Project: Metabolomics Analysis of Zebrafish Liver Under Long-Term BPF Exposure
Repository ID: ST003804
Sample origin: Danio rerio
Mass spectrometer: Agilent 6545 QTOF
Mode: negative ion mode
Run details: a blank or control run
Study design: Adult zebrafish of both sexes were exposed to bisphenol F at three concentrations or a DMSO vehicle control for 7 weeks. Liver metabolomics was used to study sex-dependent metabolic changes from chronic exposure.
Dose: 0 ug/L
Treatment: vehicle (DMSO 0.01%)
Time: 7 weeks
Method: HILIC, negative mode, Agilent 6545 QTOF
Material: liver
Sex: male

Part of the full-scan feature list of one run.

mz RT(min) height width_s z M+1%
336.3 1.03 8.6e3 6 1 20
309.2 1.03 2.7e3 5 1 22
270.2 1.03 2.7e3 7 1 27
253.2 1.03 2.5e3 7 1 14
536.5 1.03 8.4e2 4 - -
241.2 1.03 7.7e2 8 - -
681.3 1.03 4.7e2 4 - -
440.2 1.03 4.5e2 5 - -
293.2 1.04 3.6e4 6 1 13
762.5 1.04 3.6e4 7 1 35
790.5 1.04 1.2e4 7 1 35
788.5 1.04 5.7e3 7 1 41
786.5 1.04 4.3e3 7 1 47
746.5 1.04 2.1e3 7 - -
227.2 1.04 2.0e3 7 - -
738.5 1.04 9.7e2 8 1 47
776.5 1.04 9.7e2 7 - -
822.6 1.04 8.0e2 5 1 47
267.2 1.04 6.2e2 7 - -
760.5 1.04 5.1e2 6 - -
92.0 1.04 5.1e2 43 - -
772.5 1.04 4.9e2 6 - -
236.1 1.04 4.7e2 6 - -
221.1 1.04 4.3e2 10 - -
515.3 1.06 3.8e3 7 1 28
938.6 1.06 3.5e3 8 1 52
960.6 1.06 2.7e3 8 1 53
736.5 1.06 2.1e3 8 1 41
199.2 1.06 1.2e3 6 - -
920.6 1.06 1.0e3 8 1 54
748.5 1.06 5.4e2 12 - -
205.2 1.06 5.0e2 5 - -
918.6 1.06 4.7e2 5 - -
916.6 1.06 4.7e2 6 - -
866.6 1.08 2.6e5 7 1 46
892.6 1.08 2.3e4 7 1 37
850.6 1.08 1.4e4 7 1 39
890.6 1.08 1.3e4 7 1 42
894.6 1.08 8.1e3 7 1 39
852.6 1.08 6.5e3 7 1 34
880.6 1.08 3.5e3 7 1 47
912.5 1.08 2.5e3 7 1 53
804.6 1.08 1.8e3 8 1 47
882.6 1.08 1.5e3 8 1 52
816.5 1.08 1.5e3 10 1 51
876.6 1.08 1.3e3 7 1 50
914.6 1.08 1.1e3 7 1 43
848.6 1.08 1.0e3 7 1 41
878.6 1.08 9.5e2 8 - -
826.6 1.08 8.8e2 8 1 46
932.6 1.08 8.5e2 9 1 62
874.6 1.08 8.0e2 7 1 62
888.5 1.08 7.6e2 9 1 57
912.6 1.08 6.1e2 7 - -
834.6 1.08 5.6e2 6 - -
828.6 1.08 5.4e2 8 - -
820.6 1.09 3.0e4 6 1 34
840.5 1.09 2.8e4 7 1 38
818.6 1.09 2.2e4 7 1 36
844.6 1.09 4.0e3 8 1 40
864.5 1.09 3.2e3 8 - -
846.6 1.09 2.6e3 7 1 41
824.5 1.09 1.8e3 7 1 48
802.6 1.09 1.3e3 9 1 52
346.1 1.09 1.3e3 7 - -
934.6 1.09 8.3e2 7 1 49
538.3 1.09 5.5e2 9 - -
836.6 1.09 4.7e2 4 - -
832.6 1.09 4.6e2 6 - -
388.2 1.11 4.9e2 15 - -
171.1 1.13 2.1e3 9 - -
248.1 1.13 9.2e2 6 - -
226.2 1.13 5.8e2 9 - -
183.0 1.13 4.9e2 13 - -
157.1 1.14 6.7e3 6 1 8
364.2 1.16 1.0e3 9 - -
260.1 1.16 8.5e2 7 - -
763.6 1.19 3.6e3 7 1 38
332.1 1.19 9.6e2 9 - -
529.3 1.19 9.5e2 8 - -
238.1 1.19 4.7e2 9 - -
381.2 1.19 4.4e2 12 - -
531.3 1.21 1.5e5 7 1 20
113.0 1.21 3.5e3 6 - -
143.1 1.21 1.5e3 8 - -
69.0 1.21 6.6e2 5 - -
735.5 1.21 5.3e2 4 - -
498.3 1.23 2.9e3 5 1 27
185.0 1.23 1.0e3 6 - -
481.2 1.23 9.3e2 6 - -
628.3 1.24 8.9e3 5 1 28
524.3 1.24 5.9e3 5 1 25
650.4 1.24 2.3e3 6 1 40
610.4 1.24 1.3e3 5 - -
612.3 1.24 6.2e2 4 - -
582.3 1.26 1.6e4 4 1 21
584.4 1.26 1.2e4 4 1 22
480.3 1.26 8.4e3 4 1 23
178.1 1.26 3.6e3 4 - -
478.3 1.26 1.9e3 4 - -
619.3 1.26 1.3e3 4 - -
129.1 1.26 1.3e3 4 - -
262.1 1.26 1.1e3 4 - -
566.3 1.26 9.8e2 4 - -
264.1 1.26 9.1e2 5 - -
435.2 1.26 8.1e2 4 - -
568.3 1.26 6.4e2 4 - -
352.3 1.26 6.4e2 35 - -
556.3 1.28 2.3e5 4 1 18
540.3 1.28 1.1e4 4 1 22
452.3 1.28 9.8e3 4 1 19
91.0 1.28 9.7e3 44 - -
580.3 1.28 7.3e3 4 1 17
409.2 1.28 4.5e3 4 1 22
103.0 1.28 3.3e3 5 - -
570.3 1.28 2.7e3 5 - -
237.1 1.28 2.1e3 7 - -
599.3 1.28 1.5e3 5 1 27
290.1 1.28 5.5e2 7 - -
101.1 1.28 5.2e2 32 - -
208.1 1.29 1.4e4 4 - -
242.1 1.29 7.3e3 5 - -
234.1 1.29 7.1e3 4 - -
514.3 1.29 4.9e3 4 - -
115.1 1.29 9.4e2 10 - -
75.0 1.29 6.6e2 39 - -
296.1 1.31 5.1e2 6 - -
84.0 1.32 2.4e3 19 - -
89.0 1.32 1.1e3 8 - -
184.1 1.32 5.8e2 10 - -
215.0 1.32 5.7e2 5 - -
140.1 1.32 4.7e2 8 - -
173.0 1.32 4.3e2 12 - -
311.2 1.34 1.4e3 5 - -
171.0 1.34 9.1e2 18 - -
123.9 1.34 7.9e2 31 - -
229.1 1.34 4.9e2 8 - -
95.0 1.36 1.8e4 69 - -
169.1 1.36 1.1e3 12 - -
339.2 1.36 7.6e2 14 - -
154.9 1.36 7.5e2 15 - -
97.0 1.36 6.7e2 26 - -
707.3 1.36 5.8e2 13 - -
173.0 1.37 5.3e3 13 1 10
209.0 1.37 1.0e3 22 - -
232.9 1.37 6.7e2 13 - -
343.1 1.37 5.9e2 10 - -
499.1 1.39 6.6e2 21 - -
705.3 1.41 2.8e3 14 1 35
125.9 1.41 5.9e2 33 - -
560.9 1.46 1.1e3 22 - -
105.9 1.49 6.6e2 34 - -
485.1 1.51 6.2e2 24 - -
562.9 1.51 4.7e2 19 - -
428.8 1.54 4.4e2 26 - -
336.9 1.57 8.0e2 27 - -
426.8 1.57 4.9e2 27 - -
157.1 1.62 5.0e2 24 - -
339.9 1.64 2.1e3 34 - -
337.9 1.66 6.2e3 33 1 12
293.2 1.66 7.9e2 20 - -
136.0 1.66 7.4e2 9 - -
840.5 1.66 5.3e2 11 - -
818.5 1.67 5.9e2 13 1 44
325.2 1.69 1.5e3 29 1 25
820.6 1.69 9.5e2 12 1 49
199.0 1.69 9.0e2 12 - -
194.9 1.69 5.8e2 19 - -
883.5 1.69 4.9e2 13 - -
168.1 1.69 4.8e2 10 - -
114.9 1.71 5.6e3 14 - -
866.5 1.71 3.3e3 12 1 45
311.2 1.71 1.9e3 27 1 21
113.0 1.71 1.5e3 15 - -
258.9 1.71 1.3e3 12 - -
213.1 1.71 7.0e2 10 - -
892.6 1.71 4.3e2 12 - -
166.1 1.72 8.3e3 12 - -
762.5 1.72 9.6e2 12 1 40
885.5 1.72 5.7e2 14 1 55
834.5 1.72 5.5e2 11 1 52
261.0 1.72 5.5e2 7 - -
790.5 1.72 5.0e2 15 - -
297.2 1.74 7.6e2 32 - -
205.9 1.74 6.7e2 12 - -
136.0 1.74 6.5e2 6 - -
252.1 1.74 4.7e2 7 - -
249.0 1.76 1.0e5 17 - -
116.9 1.76 2.9e3 14 - -
203.9 1.76 7.6e2 13 - -
208.1 1.77 5.9e3 8 1 8
531.3 1.79 3.5e4 7 1 21
498.3 1.79 1.1e3 6 - -
183.0 1.79 9.4e2 15 - -
238.1 1.79 6.2e2 16 - -
742.4 1.79 5.6e2 7 - -
763.6 1.79 5.6e2 8 - -
250.0 1.81 1.3e3 19 - -
136.0 1.81 6.7e2 11 - -
167.1 1.81 6.6e2 14 - -
97.0 1.81 5.5e2 25 - -
529.3 1.81 4.7e2 4 - -
242.0 1.82 1.8e4 5 1 10
582.3 1.82 2.9e3 4 - -
497.2 1.82 1.3e3 3 - -
556.3 1.84 8.9e4 4 1 17
452.3 1.84 1.2e4 3 - -
480.3 1.84 7.1e3 4 - -
540.3 1.84 6.1e3 4 - -
316.3 1.84 5.4e3 4 - -
237.1 1.84 4.4e3 5 1 13
524.3 1.84 3.3e3 4 - -
228.0 1.84 2.6e3 4 - -
129.0 1.84 2.6e3 5 - -
547.3 1.84 2.6e3 4 - -
584.4 1.84 2.3e3 4 - -
341.3 1.84 1.0e3 3 - -
87.0 1.84 8.1e2 5 - -
241.1 1.84 5.6e2 4 - -
517.3 1.84 5.2e2 5 - -
514.3 1.86 3.1e4 4 1 21
91.0 1.86 9.8e3 127 - -
144.0 1.86 8.3e3 3 - -
121.0 1.86 7.5e3 4 - -
599.3 1.86 3.3e3 4 - -
619.3 1.86 2.5e3 4 - -
101.0 1.86 2.2e3 5 - -
384.2 1.86 1.3e3 4 - -
115.1 1.86 1.1e3 13 - -
597.3 1.86 1.1e3 4 - -
581.3 1.86 8.2e2 4 - -
75.0 1.86 5.8e2 126 - -
101.1 1.87 8.7e2 9 - -
733.5 1.87 8.4e2 4 - -
157.1 1.87 5.0e2 6 - -
143.1 1.87 4.7e2 7 - -
256.2 1.87 4.4e2 24 - -
224.1 1.89 8.7e2 4 - -
117.1 1.89 6.6e2 7 - -
121.0 1.91 9.3e2 10 - -
77.0 1.92 1.1e3 143 - -
281.1 1.95 1.2e3 7 - -
97.0 1.95 7.3e2 11 - -
81.0 1.95 4.7e2 6 - -
134.0 1.97 2.7e3 7 - -
87.0 1.97 5.0e2 18 - -
280.1 1.99 2.5e3 9 1 14
212.0 2.00 4.9e2 6 - -
498.3 2.04 1.2e3 9 1 31
97.0 2.09 7.8e2 25 - -
157.1 2.09 6.0e2 15 - -
486.0 2.09 4.5e2 11 - -
234.1 2.10 2.7e4 11 1 8
105.0 2.10 1.0e3 12 - -
145.0 2.12 5.7e3 9 - -
408.0 2.12 4.6e3 12 1 19
469.2 2.12 7.6e2 9 - -
127.0 2.12 6.3e2 11 - -
143.1 2.12 6.3e2 35 - -
177.0 2.12 4.5e2 7 - -
229.0 2.14 4.6e2 10 - -
228.1 2.15 4.9e2 17 - -
256.2 2.19 4.5e2 27 - -
111.0 2.20 3.1e3 8 - -
87.0 2.20 6.3e2 10 - -
85.0 2.22 5.2e2 18 - -
111.0 2.24 1.9e3 8 - -
83.0 2.24 1.3e3 14 - -
208.9 2.24 8.4e2 44 - -
157.1 2.25 5.2e2 12 - -
311.2 2.27 8.6e2 5 - -
106.0 2.29 4.7e2 80 - -
173.0 2.30 3.1e3 45 - -
237.1 2.30 7.9e2 42 - -
137.0 2.32 4.8e2 9 - -
210.0 2.34 9.5e2 10 - -
169.1 2.35 5.2e2 52 - -
539.2 2.37 5.6e2 17 - -
103.0 2.39 1.4e3 13 - -
232.9 2.39 5.2e2 50 - -
155.0 2.40 5.7e2 47 - -
157.1 2.40 4.6e2 11 - -
221.1 2.44 1.0e3 19 - -
311.2 2.44 9.5e2 22 - -
350.2 2.45 4.6e2 10 - -
354.1 2.47 7.2e2 21 - -
537.2 2.49 6.7e2 13 - -
336.9 2.52 1.6e3 47 - -
143.1 2.52 5.5e2 9 - -
485.1 2.54 4.5e2 43 - -
97.0 2.55 6.2e2 38 - -
195.0 2.58 5.4e2 11 - -
258.0 2.62 9.9e2 14 - -
87.0 2.67 5.2e2 23 - -
236.0 2.68 1.5e3 11 - -
143.1 2.73 5.5e2 20 - -
329.1 2.75 5.4e2 9 - -
220.1 2.77 7.8e2 25 - -
357.1 2.80 4.9e2 12 - -
134.0 2.83 5.8e3 12 1 6
266.1 2.83 8.0e2 15 - -
448.0 2.83 7.1e2 13 - -
221.0 2.90 2.4e3 14 - -
117.0 2.92 1.4e3 15 - -
115.1 2.93 6.5e2 62 - -
395.0 2.93 5.5e2 16 - -
263.0 2.95 3.1e3 14 1 11
91.0 2.95 8.7e2 11 - -
217.1 2.95 4.6e2 26 - -
157.1 2.97 4.8e2 7 - -
166.0 3.00 2.3e4 14 1 4
340.0 3.00 1.2e3 14 - -
143.1 3.05 5.6e2 34 - -
157.1 3.05 5.4e2 7 - -
237.1 3.12 6.8e2 38 - -
87.0 3.13 4.9e2 35 - -
111.0 3.17 2.3e3 12 - -
425.0 3.17 4.5e2 9 - -
243.1 3.18 5.5e2 11 - -
115.1 3.20 6.7e2 65 - -
210.0 3.21 3.0e3 16 - -
196.0 3.21 2.0e3 10 - -
208.9 3.25 4.7e2 56 - -
97.0 3.26 6.3e2 15 - -
297.2 3.26 4.7e2 72 - -
154.9 3.31 5.1e2 78 - -
194.9 3.33 1.4e3 80 - -
237.1 3.33 7.0e2 69 - -
197.0 3.33 6.5e2 16 - -
90.0 3.33 6.0e2 18 - -
135.0 3.36 4.9e2 10 - -
311.1 3.38 6.5e2 10 - -
392.1 3.40 1.2e3 20 - -
143.1 3.40 5.6e2 9 - -
157.1 3.40 4.7e2 14 - -
89.0 3.41 1.6e4 18 - -
218.1 3.43 4.4e3 18 1 12
97.0 3.43 6.3e2 15 - -
89.0 3.45 6.0e2 76 - -
87.0 3.45 4.8e2 15 - -
311.2 3.48 6.5e2 8 - -
250.1 3.51 6.1e2 22 - -
145.0 3.53 3.4e3 20 - -
281.0 3.53 7.4e2 21 - -
177.0 3.55 4.8e3 19 1 8
351.0 3.55 1.4e3 19 1 18
127.0 3.56 1.5e3 20 - -
117.0 3.56 8.3e2 19 - -
143.1 3.56 4.5e2 13 - -
87.0 3.56 4.5e2 19 - -
73.0 3.58 1.4e3 20 - -
359.0 3.60 6.0e2 18 - -
369.1 3.65 1.5e3 25 - -
311.2 3.65 5.6e2 27 - -
97.0 3.70 6.7e2 13 - -
326.0 3.70 4.5e2 20 - -
152.0 3.73 1.3e4 21 1 5
166.1 3.75 2.9e3 138 - -
143.1 3.75 4.9e2 12 - -
157.1 3.76 4.3e2 13 - -
227.0 3.78 1.9e3 20 - -
344.0 3.78 8.4e2 16 - -
173.0 3.81 1.7e3 20 - -
154.0 3.81 6.7e2 21 - -
99.0 3.83 1.6e3 20 - -
113.0 3.83 8.9e2 20 - -
111.0 3.85 7.5e2 19 - -
229.0 3.85 7.2e2 20 - -
129.0 3.86 2.2e3 25 - -
164.1 3.86 1.6e3 15 - -
338.0 3.88 7.3e2 10 - -
190.0 3.88 4.7e2 23 - -
97.0 3.93 6.3e2 38 - -
85.0 3.94 5.5e2 30 - -
149.0 3.96 5.4e2 26 - -
87.0 3.96 4.7e2 5 - -
157.1 4.01 4.8e2 14 - -
293.2 4.03 6.2e2 83 - -
178.1 4.04 9.0e3 9 1 7
116.1 4.06 3.6e3 10 - -
169.1 4.06 1.6e3 14 - -
162.1 4.06 9.7e2 10 - -
134.1 4.06 4.4e2 6 - -
143.1 4.08 4.9e2 27 - -
384.2 4.11 6.5e2 8 - -
353.7 4.13 4.9e2 8 - -
267.1 4.14 6.4e3 10 1 12
130.1 4.14 4.7e3 10 1 6
135.0 4.14 4.6e3 10 - -
707.3 4.14 1.2e3 9 1 42
158.1 4.14 7.4e2 10 - -
353.2 4.16 1.5e3 9 - -
202.1 4.16 6.7e2 8 - -
160.1 4.19 9.5e2 11 - -
320.1 4.29 3.1e3 12 1 13
494.1 4.29 4.5e2 10 - -
207.1 4.34 9.4e2 8 - -
304.1 4.39 5.2e2 12 - -
317.0 4.41 8.4e2 25 - -
126.0 4.46 8.7e2 13 - -
